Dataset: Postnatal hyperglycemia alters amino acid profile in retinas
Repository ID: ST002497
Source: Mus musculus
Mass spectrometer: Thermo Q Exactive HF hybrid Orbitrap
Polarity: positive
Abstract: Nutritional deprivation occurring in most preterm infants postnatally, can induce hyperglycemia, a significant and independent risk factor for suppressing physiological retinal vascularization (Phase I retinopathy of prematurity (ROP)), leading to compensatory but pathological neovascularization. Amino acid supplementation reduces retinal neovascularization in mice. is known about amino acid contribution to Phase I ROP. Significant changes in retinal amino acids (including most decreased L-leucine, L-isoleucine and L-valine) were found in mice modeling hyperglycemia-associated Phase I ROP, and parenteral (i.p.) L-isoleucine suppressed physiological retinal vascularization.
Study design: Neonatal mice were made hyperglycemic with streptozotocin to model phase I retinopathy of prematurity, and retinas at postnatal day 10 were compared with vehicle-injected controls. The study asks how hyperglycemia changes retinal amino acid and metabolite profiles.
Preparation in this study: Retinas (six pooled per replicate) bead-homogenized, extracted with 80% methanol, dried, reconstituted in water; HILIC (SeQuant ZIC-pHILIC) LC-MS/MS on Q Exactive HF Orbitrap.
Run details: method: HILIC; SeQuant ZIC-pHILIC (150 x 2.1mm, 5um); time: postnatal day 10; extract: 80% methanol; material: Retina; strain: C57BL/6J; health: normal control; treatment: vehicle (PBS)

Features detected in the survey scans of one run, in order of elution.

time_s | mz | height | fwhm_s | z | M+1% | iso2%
148 | 740.523 | 1.1e5 | 19 | 1 | 41 | -
148 | 838.633 | 1.0e5 | 11 | 1 | 48 | -
148 | 813.684 | 9.1e4 | 21 | 1 | 44 | -
148 | 851.252 | 6.0e4 | 10 | 1 | 68 | -
148 | 924.270 | 4.2e4 | 8 | - | - | -
148 | 565.567 | 4.0e4 | 11 | - | - | -
148 | 858.601 | 3.8e4 | 14 | - | - | -
148 | 556.155 | 2.9e4 | 13 | - | - | -
150 | 730.539 | 3.8e5 | 19 | 1 | 46 | -
150 | 756.553 | 2.9e5 | 35 | 1 | 45 | -
150 | 780.554 | 2.2e5 | 19 | 1 | 56 | -
150 | 463.130 | 2.2e5 | 12 | 1 | 25 | 19
150 | 724.528 | 2.1e5 | 14 | 1 | 47 | -
150 | 746.606 | 2.0e5 | 18 | 1 | 51 | -
150 | 854.570 | 2.0e5 | 13 | 1 | 50 | -
150 | 746.570 | 1.8e5 | 21 | 1 | 43 | 26
150 | 371.101 | 1.8e5 | 16 | 1 | 26 | -
150 | 718.539 | 1.7e5 | 14 | 1 | 47 | -
150 | 804.554 | 1.7e5 | 18 | 1 | 53 | -
150 | 720.555 | 1.7e5 | 19 | 1 | 49 | -
150 | 778.538 | 1.6e5 | 16 | 1 | 44 | -
150 | 744.554 | 1.1e5 | 19 | 1 | 37 | -
150 | 718.575 | 9.1e4 | 18 | 1 | 49 | -
150 | 728.522 | 8.8e4 | 29 | 1 | 45 | -
150 | 354.336 | 7.2e4 | 18 | - | - | -
150 | 445.120 | 7.1e4 | 15 | - | - | -
150 | 830.570 | 6.6e4 | 14 | 1 | 66 | -
150 | 796.586 | 6.1e4 | 18 | 1 | 56 | -
150 | 720.591 | 5.6e4 | 19 | - | - | -
150 | 664.463 | 5.6e4 | 16 | - | - | -
150 | 350.207 | 5.2e4 | 13 | - | - | -
150 | 364.357 | 4.6e4 | 13 | - | - | -
150 | 708.490 | 4.3e4 | 10 | - | - | -
150 | 744.591 | 4.0e4 | 13 | - | - | -
150 | 859.604 | 3.9e4 | 10 | 1 | 82 | -
150 | 794.606 | 3.9e4 | 13 | - | - | -
150 | 768.590 | 3.8e4 | 10 | - | - | -
150 | 766.575 | 3.8e4 | 15 | - | - | -
150 | 298.082 | 3.6e4 | 13 | - | - | -
150 | 440.316 | 3.6e4 | 12 | - | - | -
150 | 812.522 | 3.3e4 | 14 | - | - | -
150 | 692.523 | 3.3e4 | 8 | - | - | -
150 | 795.609 | 3.2e4 | 18 | - | - | -
150 | 716.523 | 3.2e4 | 19 | - | - | -
150 | 184.073 | 3.0e4 | 18 | - | - | -
152 | 389.111 | 3.6e5 | 18 | 1 | 22 | 17
152 | 704.523 | 3.5e5 | 19 | 1 | 43 | -
152 | 565.316 | 2.8e5 | 14 | 1 | 28 | -
152 | 300.198 | 2.8e5 | 16 | 2 | 34 | -
152 | 678.507 | 2.2e5 | 18 | 1 | 38 | -
152 | 754.538 | 1.3e5 | 19 | 1 | 47 | -
152 | 366.373 | 1.1e5 | 15 | 1 | 30 | -
152 | 620.437 | 8.7e4 | 16 | - | - | -
152 | 190.071 | 7.4e4 | 15 | - | - | -
152 | 352.321 | 6.3e4 | 18 | - | - | -
152 | 734.206 | 5.8e4 | 14 | - | - | -
152 | 760.203 | 5.1e4 | 14 | - | - | -
152 | 453.405 | 4.2e4 | 13 | - | - | -
152 | 391.284 | 3.9e4 | 13 | - | - | -
152 | 362.341 | 3.6e4 | 16 | - | - | -
152 | 772.585 | 3.6e4 | 10 | - | - | -
152 | 257.149 | 3.6e4 | 135 | - | - | -
152 | 811.668 | 3.4e4 | 16 | - | - | -
152 | 438.379 | 3.4e4 | 16 | - | - | -
152 | 91.030 | 2.9e4 | 115 | - | - | -
154 | 406.138 | 2.3e5 | 14 | 1 | 22 | 18
154 | 283.161 | 2.0e5 | 16 | 2 | 33 | -
154 | 452.321 | 1.1e5 | 14 | - | - | -
154 | 312.326 | 1.1e5 | 16 | - | - | -
154 | 576.411 | 8.9e4 | 18 | - | - | -
154 | 399.250 | 8.8e4 | 18 | - | - | -
154 | 347.248 | 7.2e4 | 16 | - | - | -
154 | 405.290 | 4.9e4 | 18 | - | - | -
154 | 734.217 | 3.9e4 | 16 | - | - | -
155 | 297.082 | 2.2e5 | 18 | - | - | -
155 | 326.305 | 1.4e5 | 16 | - | - | -
155 | 419.315 | 7.4e4 | 153 | - | - | -
155 | 430.243 | 7.1e4 | 14 | - | - | -
155 | 356.352 | 7.1e4 | 21 | - | - | -
155 | 310.310 | 6.4e4 | 19 | - | - | -
155 | 472.179 | 5.9e4 | 18 | - | - | -
155 | 264.090 | 5.7e4 | 16 | - | - | -
155 | 616.463 | 5.6e4 | 21 | - | - | -
155 | 444.332 | 5.6e4 | 19 | - | - | -
155 | 373.080 | 3.8e4 | 14 | - | - | -
155 | 760.215 | 3.5e4 | 15 | 1 | 63 | -
157 | 332.119 | 3.1e5 | 16 | - | - | -
157 | 468.191 | 2.1e5 | 16 | 1 | 28 | -
157 | 451.164 | 1.9e5 | 16 | 1 | 23 | -
157 | 550.233 | 1.8e5 | 14 | 1 | 34 | -
157 | 284.294 | 1.5e5 | 17 | 1 | 25 | -
157 | 299.258 | 1.0e5 | 19 | - | - | -
157 | 532.385 | 9.2e4 | 18 | - | - | -
157 | 285.221 | 7.2e4 | 20 | - | - | -
157 | 420.332 | 5.4e4 | 18 | - | - | -
157 | 333.118 | 5.4e4 | 14 | - | - | -
157 | 336.326 | 5.3e4 | 8 | - | - | -
157 | 408.117 | 5.0e4 | 13 | - | - | -
157 | 537.677 | 4.9e4 | 17 | - | - | -
157 | 400.305 | 4.1e4 | 11 | - | - | -
157 | 248.059 | 3.8e4 | 21 | - | - | -
157 | 303.232 | 3.8e4 | 16 | - | - | -
157 | 340.284 | 3.6e4 | 13 | - | - | -
159 | 327.008 | 2.7e5 | 14 | - | - | -
159 | 731.607 | 2.5e5 | 29 | 1 | 47 | -
159 | 293.191 | 2.5e5 | 17 | 2 | 33 | -
159 | 307.190 | 2.4e5 | 14 | - | - | -
159 | 277.216 | 1.4e5 | 13 | - | - | -
159 | 466.175 | 1.1e5 | 14 | - | - | -
159 | 277.712 | 8.6e4 | 15 | - | - | -
159 | 325.201 | 7.4e4 | 19 | - | - | -
159 | 343.199 | 7.3e4 | 11 | - | - | -
159 | 334.098 | 7.3e4 | 14 | - | - | -
159 | 316.284 | 7.1e4 | 20 | - | - | -
159 | 687.934 | 6.3e4 | 15 | - | - | -
159 | 528.411 | 6.0e4 | 13 | - | - | -
159 | 83.049 | 5.0e4 | 19 | - | - | -
159 | 314.269 | 4.5e4 | 17 | - | - | -
159 | 383.217 | 4.1e4 | 162 | - | - | -
159 | 410.097 | 3.7e4 | 8 | - | - | -
159 | 293.174 | 3.7e4 | 17 | - | - | -
159 | 440.358 | 3.6e4 | 9 | - | - | -
159 | 304.248 | 3.1e4 | 19 | - | - | -
160 | 432.238 | 3.3e5 | 18 | 1 | 32 | -
160 | 294.206 | 2.5e5 | 15 | 1 | 18 | -
160 | 329.005 | 2.2e5 | 15 | - | - | -
160 | 429.207 | 1.8e5 | 16 | - | - | -
160 | 272.201 | 1.6e5 | 16 | - | - | -
160 | 279.159 | 1.6e5 | 19 | - | - | -
160 | 431.206 | 1.5e5 | 16 | - | - | -
160 | 500.379 | 1.4e5 | 15 | - | - | -
160 | 101.060 | 1.4e5 | 15 | - | - | -
160 | 271.226 | 1.3e5 | 14 | - | - | -
160 | 147.065 | 1.2e5 | 16 | - | - | -
160 | 326.178 | 1.2e5 | 19 | - | - | -
160 | 295.227 | 1.2e5 | 17 | - | - | -
160 | 91.055 | 1.2e5 | 19 | - | - | -
160 | 129.055 | 1.0e5 | 15 | - | - | -
160 | 415.211 | 1.0e5 | 19 | - | - | -
160 | 322.077 | 9.8e4 | 17 | - | - | -
160 | 282.279 | 9.3e4 | 19 | - | - | -
160 | 297.242 | 8.9e4 | 17 | - | - | -
160 | 288.253 | 8.4e4 | 15 | - | - | -
160 | 314.305 | 7.9e4 | 19 | - | - | -
160 | 488.358 | 7.8e4 | 17 | - | - | -
160 | 111.044 | 7.7e4 | 15 | - | - | -
160 | 315.093 | 7.7e4 | 14 | - | - | -
160 | 355.070 | 7.1e4 | 18 | - | - | -
160 | 558.421 | 6.9e4 | 17 | - | - | -
160 | 386.196 | 6.8e4 | 17 | - | - | -
160 | 331.002 | 6.6e4 | 15 | - | - | -
160 | 306.279 | 6.4e4 | 14 | - | - | -
160 | 264.175 | 6.2e4 | 9 | - | - | -
160 | 93.070 | 5.9e4 | 20 | - | - | -
160 | 237.112 | 5.8e4 | 21 | - | - | -
160 | 443.341 | 5.7e4 | 15 | - | - | -
160 | 523.001 | 5.6e4 | 15 | - | - | -
160 | 572.437 | 5.3e4 | 14 | - | - | -
160 | 797.498 | 5.2e4 | 11 | - | - | -
160 | 256.263 | 4.0e4 | 9 | - | - | -
160 | 787.669 | 3.9e4 | 23 | - | - | -
160 | 357.049 | 3.7e4 | 10 | - | - | -
160 | 142.086 | 3.5e4 | 82 | - | - | -
161 | 413.176 | 2.5e5 | 15 | 1 | 21 | -
161 | 260.168 | 2.4e5 | 13 | - | - | -
161 | 277.180 | 2.0e5 | 15 | - | - | -
161 | 286.237 | 1.5e5 | 14 | - | - | -
161 | 194.081 | 1.4e5 | 13 | - | - | -
161 | 276.217 | 1.1e5 | 12 | - | - | -
161 | 507.184 | 1.0e5 | 18 | - | - | -
161 | 295.190 | 1.0e5 | 14 | - | - | -
161 | 416.227 | 8.9e4 | 14 | - | - | -
161 | 294.227 | 8.7e4 | 15 | - | - | -
161 | 249.112 | 8.5e4 | 17 | - | - | -
161 | 790.380 | 8.3e4 | 13 | 1 | 65 | -
161 | 177.097 | 7.5e4 | 10 | - | - | -
161 | 223.157 | 6.9e4 | 11 | - | - | -
161 | 299.062 | 6.8e4 | 14 | - | - | -
161 | 266.138 | 6.7e4 | 15 | - | - | -
161 | 149.056 | 6.6e4 | 10 | - | - | -
161 | 161.096 | 6.4e4 | 17 | - | - | -
161 | 224.063 | 6.3e4 | 17 | - | - | -
161 | 312.216 | 6.2e4 | 12 | - | - | -
161 | 643.406 | 6.1e4 | 24 | - | - | -
161 | 348.290 | 5.6e4 | 15 | - | - | -
161 | 412.180 | 5.4e4 | 15 | - | - | -
161 | 753.472 | 5.1e4 | 20 | - | - | -
161 | 134.096 | 5.0e4 | 25 | - | - | -
161 | 165.055 | 4.8e4 | 9 | - | - | -
161 | 332.279 | 4.7e4 | 16 | - | - | -
161 | 253.216 | 4.4e4 | 12 | - | - | -
161 | 281.172 | 4.1e4 | 9 | - | - | -
161 | 491.154 | 3.7e4 | 15 | - | - | -
163 | 369.169 | 2.1e5 | 16 | 1 | 19 | -
163 | 250.159 | 1.3e5 | 15 | - | - | -
163 | 119.049 | 1.0e5 | 13 | - | - | -
163 | 262.143 | 8.0e4 | 15 | - | - | -
163 | 263.200 | 7.3e4 | 10 | - | - | -
163 | 326.196 | 6.7e4 | 10 | - | - | -
163 | 285.133 | 6.7e4 | 13 | - | - | -
163 | 302.232 | 6.0e4 | 9 | - | - | -
163 | 445.233 | 5.4e4 | 13 | - | - | -
163 | 249.185 | 5.3e4 | 36 | - | - | -
163 | 171.138 | 5.3e4 | 17 | - | - | -
163 | 759.637 | 5.2e4 | 28 | - | - | -
163 | 203.106 | 5.1e4 | 31 | - | - | -
163 | 356.279 | 4.4e4 | 25 | - | - | -
163 | 241.180 | 4.4e4 | 16 | - | - | -
163 | 250.118 | 4.4e4 | 9 | - | - | -
163 | 374.196 | 4.1e4 | 10 | - | - | -
163 | 309.170 | 3.6e4 | 10 | - | - | -
164 | 118.065 | 2.7e5 | 16 | - | - | -
164 | 404.061 | 2.5e5 | 12 | 1 | 26 | -
164 | 331.216 | 2.1e5 | 21 | 1 | 27 | -
164 | 442.337 | 2.0e5 | 16 | - | - | -
164 | 221.117 | 1.7e5 | 18 | - | - | -
164 | 387.043 | 1.5e5 | 16 | 1 | 25 | -
164 | 121.029 | 1.4e5 | 13 | - | - | -
164 | 258.206 | 1.4e5 | 14 | - | - | -
164 | 159.065 | 1.4e5 | 11 | - | - | -
164 | 210.135 | 1.3e5 | 10 | - | - | -
164 | 223.036 | 8.2e4 | 12 | - | - | -
164 | 177.012 | 7.9e4 | 12 | - | - | -
164 | 148.990 | 7.6e4 | 12 | - | - | -
164 | 460.269 | 7.2e4 | 18 | - | - | -
164 | 199.169 | 6.0e4 | 34 | - | - | -
164 | 256.169 | 5.2e4 | 10 | - | - | -
164 | 315.195 | 5.1e4 | 12 | - | - | -
164 | 277.201 | 4.9e4 | 9 | - | - | -
164 | 665.419 | 4.6e4 | 22 | - | - | -
164 | 118.086 | 4.0e4 | 16 | - | - | -
164 | 103.055 | 3.5e4 | 9 | - | - | -
166 | 235.133 | 3.7e5 | 20 | 1 | 15 | -
166 | 384.295 | 3.6e5 | 13 | 1 | 16 | -
166 | 338.142 | 2.7e5 | 11 | 1 | 16 | -
166 | 288.105 | 2.6e5 | 14 | 1 | 20 | -
166 | 243.684 | 2.1e5 | 18 | - | - | -
166 | 267.185 | 2.1e5 | 17 | 1 | 21 | -
166 | 116.053 | 2.1e5 | 15 | - | - | -
166 | 239.128 | 1.6e5 | 16 | - | - | -
166 | 409.162 | 1.3e5 | 20 | 1 | 28 | -
166 | 232.136 | 1.3e5 | 13 | - | - | -
166 | 281.102 | 1.3e5 | 16 | - | - | -
166 | 215.158 | 1.0e5 | 13 | - | - | -
166 | 232.169 | 9.0e4 | 15 | - | - | -
166 | 328.212 | 8.7e4 | 15 | - | - | -
166 | 687.433 | 6.1e4 | 19 | - | - | -
166 | 209.060 | 5.9e4 | 11 | - | - | -
166 | 342.149 | 5.6e4 | 11 | - | - | -
166 | 162.091 | 5.1e4 | 16 | - | - | -
166 | 731.459 | 5.0e4 | 11 | - | - | -
166 | 269.211 | 4.8e4 | 16 | - | - | -
166 | 213.148 | 4.5e4 | 10 | - | - | -
166 | 478.975 | 4.5e4 | 15 | - | - | -
166 | 209.190 | 4.3e4 | 14 | - | - | -
166 | 249.148 | 4.3e4 | 19 | - | - | -
166 | 330.264 | 3.9e4 | 12 | - | - | -
166 | 378.249 | 3.6e4 | 9 | - | - | -
166 | 244.227 | 3.4e4 | 13 | - | - | -
166 | 281.247 | 3.0e4 | 15 | - | - | -
167 | 194.140 | 2.5e5 | 10 | - | - | -
167 | 290.142 | 9.2e4 | 13 | - | - | -
167 | 209.153 | 6.7e4 | 13 | - | - | -
167 | 241.086 | 6.7e4 | 13 | - | - | -
167 | 367.268 | 6.6e4 | 10 | - | - | -
167 | 336.078 | 5.4e4 | 7 | - | - | -
167 | 709.446 | 4.8e4 | 24 | - | - | -
167 | 195.101 | 4.1e4 | 18 | - | - | -
167 | 235.169 | 3.4e4 | 9 | - | - | -
169 | 191.164 | 3.6e5 | 12 | 1 | 12 | -
169 | 206.067 | 2.9e5 | 12 | - | - | -
169 | 158.154 | 2.9e5 | 12 | - | - | -
169 | 295.180 | 2.2e5 | 16 | - | - | -
169 | 526.293 | 2.2e5 | 18 | 1 | 33 | -
169 | 225.148 | 1.4e5 | 16 | - | - | -
169 | 177.113 | 1.1e5 | 13 | - | - | -
169 | 218.067 | 1.1e5 | 12 | - | - | -
169 | 522.355 | 1.0e5 | 17 | - | - | -
169 | 172.169 | 7.2e4 | 14 | - | - | -
169 | 426.357 | 6.6e4 | 19 | - | - | -
169 | 95.086 | 6.4e4 | 21 | - | - | -
169 | 181.122 | 6.1e4 | 16 | - | - | -
169 | 828.552 | 5.3e4 | 41 | - | - | -
169 | 230.175 | 4.0e4 | 10 | - | - | -
169 | 185.154 | 3.8e4 | 9 | - | - | -
169 | 253.143 | 3.3e4 | 11 | - | - | -
170 | 496.340 | 3.7e5 | 20 | - | - | -
170 | 228.196 | 3.3e5 | 14 | - | - | -
170 | 361.986 | 2.5e5 | 31 | - | - | -
170 | 326.253 | 2.0e5 | 14 | - | - | -
170 | 369.351 | 1.7e5 | 15 | 1 | 31 | -
170 | 524.371 | 1.7e5 | 17 | 1 | 31 | -
170 | 404.058 | 1.5e5 | 7 | - | - | -
170 | 192.138 | 1.3e5 | 10 | - | - | -
170 | 218.121 | 1.1e5 | 7 | - | - | -
170 | 217.122 | 9.6e4 | 12 | - | - | -
170 | 502.292 | 8.2e4 | 18 | - | - | -
170 | 208.191 | 7.5e4 | 12 | - | - | -
170 | 211.169 | 6.4e4 | 15 | - | - | -
170 | 370.259 | 6.2e4 | 21 | - | - | -
170 | 482.324 | 5.8e4 | 20 | - | - | -
170 | 420.201 | 5.6e4 | 17 | - | - | -
170 | 163.075 | 5.5e4 | 13 | - | - | -
170 | 236.128 | 5.5e4 | 11 | - | - | -
170 | 324.126 | 5.2e4 | 8 | - | - | -
170 | 621.393 | 5.1e4 | 17 | - | - | -
170 | 201.127 | 5.1e4 | 10 | - | - | -
170 | 448.342 | 4.9e4 | 8 | - | - | -
170 | 202.144 | 4.4e4 | 41 | - | - | -
170 | 224.128 | 4.4e4 | 15 | - | - | -
170 | 279.093 | 4.2e4 | 8 | - | - | -
170 | 197.153 | 4.2e4 | 11 | - | - | -
170 | 288.013 | 4.0e4 | 12 | - | - | -
170 | 193.122 | 3.5e4 | 23 | - | - | -
171 | 276.138 | 2.7e5 | 10 | - | - | -
171 | 309.227 | 2.5e5 | 13 | - | - | -
171 | 335.212 | 2.4e5 | 11 | - | - | -
171 | 88.022 | 1.9e5 | 16 | - | - | -
171 | 255.159 | 1.8e5 | 13 | - | - | -
171 | 214.180 | 8.5e4 | 11 | - | - | -
171 | 219.138 | 8.0e4 | 16 | - | - | -
171 | 237.149 | 7.5e4 | 11 | - | - | -
171 | 224.185 | 6.4e4 | 10 | - | - | -
171 | 217.107 | 6.2e4 | 10 | - | - | -
171 | 568.340 | 6.1e4 | 19 | - | - | -
171 | 298.147 | 6.1e4 | 13 | - | - | -
171 | 243.127 | 5.9e4 | 11 | - | - | -
171 | 234.134 | 4.8e4 | 11 | - | - | -
171 | 544.339 | 3.8e4 | 11 | - | - | -
171 | 148.025 | 3.0e4 | 11 | - | - | -
173 | 251.127 | 1.4e5 | 10 | - | - | -
173 | 149.060 | 1.3e5 | 14 | - | - | -
173 | 203.121 | 1.0e5 | 10 | - | - | -
173 | 204.104 | 8.9e4 | 5 | - | - | -
173 | 304.180 | 8.4e4 | 20 | - | - | -
173 | 223.133 | 6.2e4 | 14 | - | - | -
173 | 163.112 | 6.0e4 | 13 | - | - | -
173 | 398.275 | 6.0e4 | 14 | - | - | -
173 | 225.134 | 5.6e4 | 8 | - | - | -
173 | 353.186 | 5.5e4 | 13 | - | - | -
173 | 215.164 | 4.4e4 | 19 | - | - | -
173 | 200.164 | 4.2e4 | 11 | - | - | -
173 | 313.175 | 3.9e4 | 179 | - | - | -
173 | 83.047 | 3.5e4 | 57 | - | - | -
173 | 225.043 | 3.4e4 | 13 | - | - | -
174 | 240.028 | 3.5e5 | 10 | 1 | 15 | -
174 | 163.133 | 2.9e5 | 15 | - | - | -
174 | 178.035 | 2.8e5 | 10 | - | - | -
174 | 332.085 | 1.8e5 | 11 | - | - | -
174 | 238.298 | 1.3e5 | 7 | - | - | -
174 | 211.096 | 1.3e5 | 10 | - | - | -
174 | 202.122 | 1.3e5 | 17 | - | - | -
174 | 207.159 | 8.9e4 | 11 | - | - | -
174 | 229.199 | 7.9e4 | 18 | - | - | -
174 | 218.154 | 7.1e4 | 18 | - | - | -
174 | 260.131 | 6.1e4 | 9 | - | - | -
174 | 272.222 | 5.9e4 | 21 | - | - | -
174 | 222.042 | 5.8e4 | 6 | - | - | -
174 | 252.071 | 5.7e4 | 10 | - | - | -
174 | 398.326 | 5.4e4 | 10 | - | - | -
174 | 228.123 | 5.1e4 | 17 | - | - | -
174 | 439.084 | 4.7e4 | 10 | - | - | -
174 | 363.981 | 4.3e4 | 30 | - | - | -
174 | 183.138 | 3.7e4 | 11 | - | - | -
174 | 209.117 | 3.5e4 | 6 | - | - | -
176 | 258.116 | 3.7e5 | 14 | - | - | -
176 | 251.185 | 3.5e5 | 10 | - | - | -
176 | 88.076 | 2.2e5 | 19 | - | - | -
176 | 317.189 | 2.1e5 | 12 | - | - | -
176 | 400.342 | 1.2e5 | 20 | - | - | -
176 | 152.026 | 1.1e5 | 10 | - | - | -
176 | 260.185 | 1.1e5 | 13 | - | - | -
176 | 165.046 | 9.1e4 | 14 | - | - | -
176 | 165.010 | 8.1e4 | 13 | - | - | -
176 | 334.083 | 7.4e4 | 13 | - | - | -
176 | 225.257 | 6.6e4 | 13 | - | - | -
176 | 239.031 | 6.5e4 | 14 | - | - | -
176 | 321.196 | 5.9e4 | 10 | - | - | -
176 | 252.984 | 5.8e4 | 31 | - | - | -
176 | 233.117 | 5.6e4 | 11 | - | - | -
176 | 362.988 | 4.9e4 | 17 | - | - | -
176 | 157.078 | 3.6e4 | 13 | - | - | -
176 | 177.127 | 3.5e4 | 19 | - | - | -
176 | 242.174 | 3.4e4 | 9 | - | - | -
176 | 335.221 | 3.3e4 | 10 | - | - | -
177 | 204.105 | 1.8e5 | 7 | - | - | -
177 | 196.144 | 1.1e5 | 11 | - | - | -
177 | 189.046 | 9.6e4 | 15 | - | - | -
177 | 262.122 | 8.9e4 | 11 | - | - | -
177 | 213.215 | 8.9e4 | 10 | - | - | -
177 | 180.159 | 8.0e4 | 18 | - | - | -
177 | 226.193 | 7.6e4 | 18 | - | - | -
177 | 151.031 | 6.3e4 | 11 | - | - | -
177 | 360.991 | 6.3e4 | 29 | - | - | -
177 | 237.834 | 6.1e4 | 11 | - | - | -
177 | 462.288 | 5.6e4 | 10 | - | - | -
177 | 225.067 | 5.4e4 | 13 | - | - | -
177 | 240.298 | 4.1e4 | 15 | - | - | -
177 | 89.039 | 4.1e4 | 7 | - | - | -
177 | 141.010 | 3.5e4 | 10 | - | - | -
